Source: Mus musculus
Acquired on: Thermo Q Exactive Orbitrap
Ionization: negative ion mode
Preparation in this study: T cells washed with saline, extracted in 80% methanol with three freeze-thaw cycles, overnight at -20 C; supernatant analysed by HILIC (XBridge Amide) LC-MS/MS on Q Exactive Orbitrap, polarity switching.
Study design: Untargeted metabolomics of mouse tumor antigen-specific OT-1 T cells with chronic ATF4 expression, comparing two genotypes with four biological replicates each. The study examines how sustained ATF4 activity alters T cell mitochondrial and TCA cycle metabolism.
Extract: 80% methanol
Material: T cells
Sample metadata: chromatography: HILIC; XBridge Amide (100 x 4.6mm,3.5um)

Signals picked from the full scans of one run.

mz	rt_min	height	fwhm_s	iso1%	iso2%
283.203	9.26	3.0e4	12	-	-
181.051	9.26	2.6e4	18	-	-
218.067	9.29	1.6e5	15	-	-
223.020	9.29	1.0e5	57	-	-
83.050	9.29	2.6e4	10	-	-
134.047	9.31	3.6e5	214	-	-
144.045	9.31	3.1e5	168	-	-
128.030	9.31	1.4e5	34	-	-
130.104	9.31	1.2e5	32	-	-
101.035	9.31	1.1e5	167	-	-
214.049	9.31	4.2e4	49	-	-
128.052	9.31	3.6e4	25	-	-
176.039	9.31	2.6e4	13	-	-
71.014	9.34	3.9e5	18	-	-
129.033	9.34	7.7e4	49	-	-
205.035	9.34	5.3e4	12	-	-
157.098	9.34	3.1e4	44	-	-
278.929	9.34	2.9e4	17	-	-
222.135	9.37	8.7e4	34	-	-
197.007	9.37	4.6e4	12	-	-
188.093	9.37	3.5e4	33	-	-
130.042	9.37	3.1e4	28	-	-
128.044	9.40	4.2e4	30	-	-
116.079	9.40	3.8e4	10	-	-
207.051	9.40	3.5e4	32	-	-
176.047	9.40	3.1e4	13	-	-
126.936	9.40	2.7e4	18	-	-
89.034	9.43	1.6e5	27	-	-
146.054	9.43	5.4e4	44	-	-
116.086	9.43	4.0e4	89	-	-
158.912	9.43	4.0e4	82	-	-
182.057	9.43	2.9e4	32	-	-
60.020	9.45	3.9e4	18	-	-
123.902	9.45	2.7e4	37	-	-
89.113	9.48	5.0e5	8	-	-
89.002	9.48	2.9e5	45	-	-
130.047	9.48	2.0e5	13	-	-
129.933	9.48	1.3e5	18	-	-
131.093	9.48	1.2e5	52	-	-
119.039	9.48	8.5e4	57	-	-
88.849	9.48	6.5e4	15	-	-
129.777	9.48	4.1e4	20	-	-
112.015	9.48	3.6e4	50	-	-
78.986	9.48	3.3e4	12	-	-
155.071	9.48	2.8e4	60	-	-
120.038	9.51	4.3e5	32	-	-
130.243	9.51	3.4e5	8	-	-
130.070	9.51	1.3e5	17	-	-
128.031	9.51	1.2e5	25	-	-
116.203	9.51	1.2e5	15	-	-
156.998	9.51	7.0e4	40	-	-
141.023	9.51	6.1e4	15	-	-
78.035	9.51	5.7e4	65	-	-
101.061	9.51	5.4e4	30	-	-
119.054	9.51	4.3e4	17	-	-
141.192	9.51	4.2e4	37	-	-
69.009	9.51	3.9e4	27	-	-
205.072	9.51	3.8e4	22	-	-
123.009	9.51	3.4e4	28	-	-
164.039	9.51	2.8e4	23	-	-
89.008	9.51	2.7e4	18	-	-
234.098	9.51	2.6e4	27	-	-
111.009	9.54	1.5e5	12	-	-
85.030	9.54	1.5e5	10	-	-
188.056	9.54	1.1e5	15	-	-
240.135	9.54	4.3e4	131	-	-
118.898	9.54	3.6e4	12	-	-
171.139	9.54	3.5e4	43	-	-
132.067	9.54	3.1e4	49	-	-
293.125	9.54	2.6e4	15	-	-
284.267	9.59	3.6e4	72	-	-
190.015	9.62	8.4e4	18	-	-
87.045	9.62	4.1e4	85	-	-
103.023	9.62	3.8e4	33	-	-
143.108	9.62	2.6e4	8	-	-
129.051	9.65	8.3e4	122	-	-
131.066	9.65	5.8e4	82	-	-
175.061	9.65	3.0e4	32	-	-
126.905	9.68	1.0e5	70	-	-
205.989	9.68	8.3e4	20	-	-
348.087	9.68	4.0e4	15	-	-
187.051	9.68	2.7e4	15	-	-
142.041	9.68	2.7e4	10	-	-
63.962	9.70	6.5e4	13	-	-
165.971	9.70	5.5e4	17	-	-
181.945	9.70	4.3e4	17	-	-
293.176	9.70	3.7e4	43	-	-
64.970	9.70	3.2e4	10	-	-
113.061	9.70	3.1e4	8	-	-
138.056	9.70	2.7e4	27	-	-
181.098	9.70	2.6e4	17	-	-
89.034	9.73	1.3e5	13	-	-
90.019	9.73	2.7e4	8	-	-
130.083	9.76	4.6e5	39	-	-
61.988	9.76	1.4e5	178	-	-
312.823	9.79	1.5e5	201	-	-
174.041	9.79	8.0e4	18	-	-
231.062	9.79	5.6e4	13	-	-
173.004	9.79	4.7e4	18	-	-
187.042	9.79	4.5e4	32	-	-
166.051	9.79	3.7e4	15	-	-
157.098	9.79	3.7e4	23	-	-
203.983	9.79	3.5e4	15	-	-
116.929	9.79	3.2e4	27	-	-
132.030	9.79	2.6e4	32	-	-
166.028	9.82	1.1e5	15	-	-
170.043	9.82	8.6e4	15	-	-
186.018	9.82	7.8e4	28	-	-
208.935	9.82	6.2e4	28	-	-
212.054	9.82	5.8e4	22	-	-
155.083	9.82	5.5e4	55	-	-
168.025	9.82	5.2e4	8	-	-
132.954	9.82	3.5e4	18	-	-
123.009	9.82	3.3e4	17	-	-
157.070	9.82	3.2e4	15	-	-
250.981	9.82	2.9e4	27	-	-
144.042	9.82	2.8e4	39	-	-
124.007	9.82	2.6e4	12	-	-
89.002	9.84	2.5e5	12	-	-
228.028	9.84	7.4e4	20	-	-
188.009	9.84	7.1e4	12	-	-
156.998	9.84	6.9e4	52	-	-
226.039	9.84	3.3e4	13	-	-
210.932	9.84	2.6e4	8	-	-
88.936	9.87	3.1e5	15	-	-
129.931	9.87	2.5e5	15	-	-
130.062	9.87	1.9e5	17	-	-
283.264	9.87	1.8e5	274	-	-
89.015	9.87	1.4e5	32	-	-
130.070	9.87	1.0e5	27	-	-
275.054	9.87	6.2e4	13	-	-
96.009	9.87	5.8e4	102	-	-
129.033	9.87	5.6e4	13	-	-
130.023	9.87	5.4e4	35	-	-
172.958	9.87	4.7e4	23	-	-
784.155	9.87	4.2e4	8	-	-
319.130	9.87	4.0e4	99	-	-
128.902	9.87	3.7e4	23	-	-
175.072	9.87	3.6e4	13	-	-
118.898	9.87	3.2e4	25	-	-
156.005	9.87	2.9e4	47	-	-
130.913	9.87	2.8e4	10	-	-
89.035	9.90	1.4e5	7	-	-
130.104	9.90	9.8e4	15	-	-
130.066	9.90	4.9e4	13	-	-
90.030	9.90	4.1e4	25	-	-
202.109	9.90	3.8e4	18	-	-
76.012	9.90	3.5e4	59	-	-
110.899	9.90	3.3e4	35	-	-
133.095	9.90	2.7e4	12	-	-
220.971	9.90	2.7e4	17	-	-
347.104	9.90	2.6e4	7	-	-
130.082	9.93	4.9e5	25	-	-
128.052	9.93	2.9e4	42	-	-
214.145	9.93	2.7e4	48	-	-
163.015	9.93	2.6e4	15	-	-
85.030	9.96	9.3e4	15	-	-
111.009	9.98	1.4e5	10	-	-
130.075	9.98	6.9e4	13	-	-
200.129	9.98	3.9e4	67	-	-
182.057	9.98	2.8e4	23	-	-
136.991	9.98	2.7e4	7	-	-
119.039	10.01	8.4e4	22	-	-
179.083	10.01	4.6e4	40	-	-
165.078	10.01	3.5e4	12	-	-
664.119	10.01	3.4e4	12	-	-
144.042	10.01	3.2e4	84	-	-
205.073	10.01	3.1e4	17	-	-
78.986	10.01	3.0e4	45	-	-
416.022	10.04	9.6e4	99	-	-
149.047	10.04	7.8e4	59	-	-
152.065	10.04	4.7e4	110	-	-
185.057	10.04	3.2e4	25	-	-
131.229	10.04	3.1e4	18	-	-
130.042	10.04	2.7e4	32	-	-
120.038	10.07	4.6e5	22	-	-
133.008	10.07	3.9e5	7	-	-
133.006	10.07	1.3e5	18	-	-
159.103	10.07	5.5e4	105	-	-
192.088	10.07	4.7e4	27	-	-
207.089	10.07	4.5e4	30	-	-
185.082	10.09	7.2e4	174	-	-
129.051	10.09	6.8e4	33	-	-
90.031	10.09	5.5e4	38	-	-
180.078	10.09	4.8e4	147	-	-
100.040	10.09	4.5e4	15	-	-
135.021	10.09	4.4e4	22	-	-
207.051	10.09	4.3e4	33	-	-
136.022	10.09	3.7e4	20	-	-
163.080	10.09	2.7e4	25	-	-
116.076	10.12	1.7e5	255	-	-
183.077	10.12	1.3e5	288	-	-
281.249	10.12	1.1e5	130	-	-
130.071	10.12	9.9e4	25	-	-
143.108	10.12	4.2e4	13	-	-
132.012	10.12	3.6e4	18	-	-
169.992	10.12	3.0e4	22	-	-
228.928	10.12	2.8e4	10	-	-
198.075	10.12	2.7e4	13	-	-
200.054	10.12	2.7e4	15	-	-
249.055	10.12	2.6e4	13	-	-
131.035	10.15	4.8e5	22	-	-
116.106	10.15	6.9e4	58	-	-
403.556	10.15	5.7e4	17	-	-
252.973	10.15	5.6e4	12	-	-
190.051	10.15	4.9e4	70	-	-
260.112	10.15	4.7e4	134	-	-
86.025	10.15	4.4e4	154	-	-
113.061	10.15	3.0e4	18	-	-
231.032	10.18	1.1e5	18	-	-
151.051	10.18	7.4e4	87	-	-
324.094	10.18	4.9e4	17	-	-
145.087	10.18	4.9e4	45	-	-
89.010	10.18	4.6e4	18	-	-
188.093	10.18	4.2e4	30	-	-
189.067	10.18	4.0e4	13	-	-
190.973	10.18	3.6e4	12	-	-
92.012	10.18	3.4e4	72	-	-
233.154	10.18	3.3e4	10	-	-
62.021	10.18	3.2e4	42	-	-
133.021	10.21	2.0e5	25	-	-
131.093	10.21	1.4e5	77	-	-
128.031	10.21	1.2e5	53	-	-
133.003	10.21	1.0e5	8	-	-
133.003	10.21	8.5e4	22	-	-
149.047	10.21	7.8e4	83	-	-
215.017	10.21	7.7e4	17	-	-
130.100	10.21	6.5e4	60	-	-
196.073	10.21	6.1e4	80	-	-
104.043	10.21	5.5e4	38	-	-
157.123	10.21	4.6e4	37	-	-
147.012	10.21	3.3e4	35	-	-
304.992	10.23	8.2e4	7	-	-
275.022	10.23	7.7e4	10	-	-
267.036	10.23	7.7e4	17	-	-
131.066	10.23	5.3e4	20	-	-
158.061	10.23	4.3e4	45	-	-
167.047	10.23	3.8e4	73	-	-
303.083	10.23	3.8e4	68	-	-
116.079	10.23	3.6e4	33	-	-
230.035	10.23	2.6e4	12	-	-
71.014	10.26	2.9e5	28	-	-
144.045	10.26	2.9e5	10	-	-
132.852	10.26	1.4e5	25	-	-
89.015	10.26	1.4e5	7	-	-
132.996	10.26	1.3e5	7	-	-
289.018	10.26	1.3e5	8	-	-
133.024	10.26	9.6e4	18	-	-
133.030	10.26	9.0e4	12	-	-
130.097	10.26	8.9e4	115	-	-
72.993	10.26	8.8e4	27	-	-
119.039	10.26	8.0e4	40	-	-
129.032	10.26	6.0e4	28	-	-
284.267	10.26	4.0e4	100	-	-
167.083	10.26	2.9e4	17	-	-
133.018	10.29	3.8e5	22	-	-
89.047	10.29	3.1e5	32	-	-
133.175	10.29	2.8e5	10	-	-
133.055	10.29	2.7e5	20	-	-
123.045	10.29	2.2e5	212	-	-
88.937	10.29	1.7e5	12	-	-
132.974	10.29	1.5e5	30	-	-
133.023	10.29	1.4e5	22	-	-
132.855	10.29	1.3e5	10	-	-
190.109	10.29	1.1e5	148	-	-
132.998	10.29	9.6e4	22	-	-
171.078	10.29	8.5e4	43	-	-
227.005	10.29	4.1e4	89	-	-
119.070	10.29	4.1e4	256	-	-
103.023	10.29	3.8e4	60	-	-
295.140	10.29	3.6e4	35	-	-
152.046	10.29	3.4e4	22	-	-
187.051	10.29	3.4e4	33	-	-
135.051	10.29	3.2e4	20	-	-
255.135	10.29	3.1e4	17	-	-
199.109	10.32	1.8e5	283	-	-
157.062	10.32	1.0e5	294	-	-
227.201	10.32	9.6e4	43	-	-
116.007	10.32	8.4e4	28	-	-
120.067	10.32	5.1e4	55	-	-
165.078	10.32	3.4e4	60	-	-
163.025	10.32	2.8e4	17	-	-
89.002	10.34	3.1e5	17	-	-
344.032	10.34	2.0e5	15	-	-
243.098	10.34	8.4e4	12	-	-
60.018	10.34	7.6e4	85	-	-
212.104	10.34	6.2e4	115	-	-
228.049	10.37	1.7e5	18	-	-
156.028	10.37	1.2e5	20	-	-
172.002	10.37	1.1e5	17	-	-
168.028	10.37	1.0e5	18	-	-
156.001	10.37	6.6e4	130	-	-
119.031	10.37	6.3e4	28	-	-
145.998	10.37	5.2e4	13	-	-
491.085	10.37	5.0e4	12	-	-
125.044	10.37	4.4e4	132	-	-
152.035	10.37	3.4e4	22	-	-
108.045	10.37	3.2e4	33	-	-
635.145	10.37	3.0e4	7	-	-
328.059	10.40	1.6e5	15	-	-
128.040	10.40	1.3e5	78	-	-
154.087	10.40	8.3e4	48	-	-
189.088	10.40	4.3e4	47	-	-
267.232	10.40	3.7e4	17	-	-
475.111	10.40	3.6e4	12	-	-
181.098	10.40	3.4e4	22	-	-
234.098	10.40	3.3e4	32	-	-
131.112	10.40	3.2e4	109	-	-
117.078	10.40	3.1e4	42	-	-
173.057	10.40	3.1e4	12	-	-
130.127	10.43	2.4e5	30	-	-
244.023	10.43	1.3e5	17	-	-
315.081	10.43	9.0e4	12	-	-
116.105	10.43	8.2e4	28	-	-
269.248	10.43	7.9e4	65	-	-
331.055	10.43	7.3e4	12	-	-
171.139	10.43	5.5e4	13	-	-
191.020	10.43	4.6e4	15	-	-
180.042	10.43	3.0e4	15	-	-
232.082	10.43	2.6e4	12	-	-
102.056	10.45	1.5e5	28	-	-
146.052	10.45	1.3e5	10	-	-
92.975	10.45	9.7e4	258	-	-
150.040	10.45	7.6e4	152	-	-
219.978	10.45	7.3e4	18	-	-
204.004	10.45	7.3e4	15	-	-
184.002	10.45	6.9e4	15	-	-
154.062	10.45	6.7e4	117	-	-
266.005	10.45	6.6e4	17	-	-
146.054	10.45	5.9e4	18	-	-
146.231	10.45	5.0e4	17	-	-
198.114	10.45	4.8e4	48	-	-
187.134	10.45	4.5e4	68	-	-
213.088	10.45	4.4e4	25	-	-
69.009	10.45	4.0e4	42	-	-
130.110	10.45	3.9e4	25	-	-
293.099	10.45	3.7e4	12	-	-
132.067	10.45	3.6e4	22	-	-
128.902	10.45	3.2e4	15	-	-
118.015	10.45	3.1e4	15	-	-
209.093	10.45	2.9e4	12	-	-
131.076	10.48	5.7e4	25	-	-
198.150	10.48	5.0e4	75	-	-
112.004	10.48	4.8e4	68	-	-
281.979	10.48	4.4e4	15	-	-
117.078	10.48	2.9e4	42	-	-
131.035	10.51	4.9e5	7	-	-
130.243	10.51	3.3e5	10	-	-
241.960	10.51	4.6e4	8	-	-
62.021	10.51	4.1e4	27	-	-
250.031	10.51	3.6e4	12	-	-
184.061	10.51	3.5e4	53	-	-
89.113	10.54	4.5e5	7	-	-
171.103	10.54	9.1e4	68	-	-
117.069	10.54	8.1e4	150	-	-
164.039	10.54	5.9e4	28	-	-
229.083	10.54	4.0e4	22	-	-
149.009	10.54	3.6e4	13	-	-
265.074	10.54	2.9e4	13	-	-
130.095	10.57	2.1e5	32	-	-
382.550	10.57	1.9e5	13	28	-
116.068	10.57	1.5e5	87	-	-
116.077	10.57	7.5e4	100	-	-
89.114	10.57	6.3e4	20	-	-
131.075	10.57	4.5e4	15	-	-
85.066	10.57	3.5e4	15	-	-
319.130	10.57	3.0e4	35	-	-
80.975	10.57	2.9e4	10	-	-
145.062	10.59	4.2e5	22	-	-
89.015	10.59	2.1e5	10	-	-
116.075	10.59	1.6e5	256	-	-
130.071	10.59	1.4e5	18	-	-
147.012	10.59	4.0e4	22	-	-
167.083	10.59	3.5e4	40	-	-
128.019	10.59	3.0e4	13	-	-
136.991	10.59	2.7e4	15	-	-
172.958	10.59	2.6e4	12	-	-
127.051	10.62	2.5e5	775	-	-
136.892	10.62	1.0e5	22	-	-
91.031	10.62	7.2e4	22	-	-
242.079	10.62	6.3e4	23	-	-
127.997	10.62	6.0e4	22	-	-
292.072	10.62	6.0e4	13	-	-
195.051	10.62	2.9e4	12	-	-
152.045	10.62	2.9e4	13	-	-
316.117	10.65	4.6e5	13	14	-
134.895	10.65	2.5e5	40	-	-
143.046	10.65	5.0e4	55	-	-
131.066	10.65	5.0e4	22	-	-
165.019	10.65	4.8e4	48	-	-
130.101	10.65	4.7e4	22	-	-
60.020	10.65	3.8e4	12	-	-
182.057	10.65	3.7e4	33	-	-
169.992	10.65	3.1e4	35	-	-
175.036	10.68	3.6e5	13	11	-
98.967	10.68	2.8e5	45	-	-
165.075	10.70	4.9e5	323	-	-
170.082	10.70	4.2e4	23	-	-
132.038	10.70	3.9e4	25	-	-
173.057	10.70	3.9e4	27	-	-
